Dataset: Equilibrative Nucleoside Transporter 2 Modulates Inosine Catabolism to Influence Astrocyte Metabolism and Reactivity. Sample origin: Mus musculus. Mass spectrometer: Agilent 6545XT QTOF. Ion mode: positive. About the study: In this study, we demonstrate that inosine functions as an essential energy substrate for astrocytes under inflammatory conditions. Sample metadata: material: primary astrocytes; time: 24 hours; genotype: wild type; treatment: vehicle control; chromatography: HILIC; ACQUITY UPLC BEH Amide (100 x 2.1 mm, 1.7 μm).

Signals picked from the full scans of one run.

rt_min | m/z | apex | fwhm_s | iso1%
8.06 | 716.476 | 5.2e2 | 16 | -
8.06 | 183.102 | 2.8e2 | 7 | -
8.06 | 304.898 | 2.8e2 | 4 | -
8.07 | 1071.458 | 1.2e3 | 21 | -
8.07 | 781.699 | 8.6e2 | 11 | -
8.07 | 859.467 | 4.9e2 | 18 | -
8.07 | 959.402 | 3.5e2 | 6 | -
8.07 | 105.954 | 3.5e2 | 10 | -
8.07 | 1224.808 | 3.4e2 | 16 | -
8.08 | 1071.333 | 9.1e2 | 22 | -
8.08 | 715.143 | 6.1e2 | 12 | -
8.08 | 954.628 | 4.5e2 | 11 | -
8.09 | 1071.584 | 1.2e3 | 19 | -
8.09 | 781.426 | 7.8e2 | 16 | -
8.09 | 857.169 | 7.3e2 | 16 | 124
8.09 | 956.738 | 7.2e2 | 20 | 45
8.09 | 659.747 | 4.5e2 | 5 | -
8.09 | 55.054 | 3.9e2 | 3 | -
8.09 | 780.158 | 2.9e2 | 5 | -
8.10 | 954.963 | 1.3e3 | 18 | -
8.10 | 857.571 | 1.2e3 | 22 | -
8.10 | 955.297 | 1.0e3 | 18 | -
8.10 | 954.740 | 7.9e2 | 15 | 180
8.10 | 661.439 | 4.5e2 | 4 | -
8.10 | 783.242 | 3.8e2 | 6 | -
8.10 | 661.515 | 3.6e2 | 2 | -
8.10 | 783.517 | 3.4e2 | 4 | -
8.10 | 112.076 | 2.9e2 | 3 | -
8.10 | 954.852 | 9.9e2 | 23 | -
8.10 | 781.790 | 7.7e2 | 17 | -
8.10 | 715.060 | 5.9e2 | 20 | -
8.10 | 1074.332 | 5.2e2 | 22 | -
8.10 | 116.071 | 4.2e2 | 31 | -
8.10 | 1072.083 | 3.7e2 | 9 | -
8.10 | 716.308 | 3.1e2 | 6 | -
8.11 | 779.975 | 1.0e3 | 20 | -
8.11 | 859.567 | 5.6e2 | 20 | -
8.11 | 716.390 | 3.5e2 | 11 | 113
8.11 | 859.368 | 3.5e2 | 3 | -
8.11 | 153.091 | 3.3e2 | 13 | -
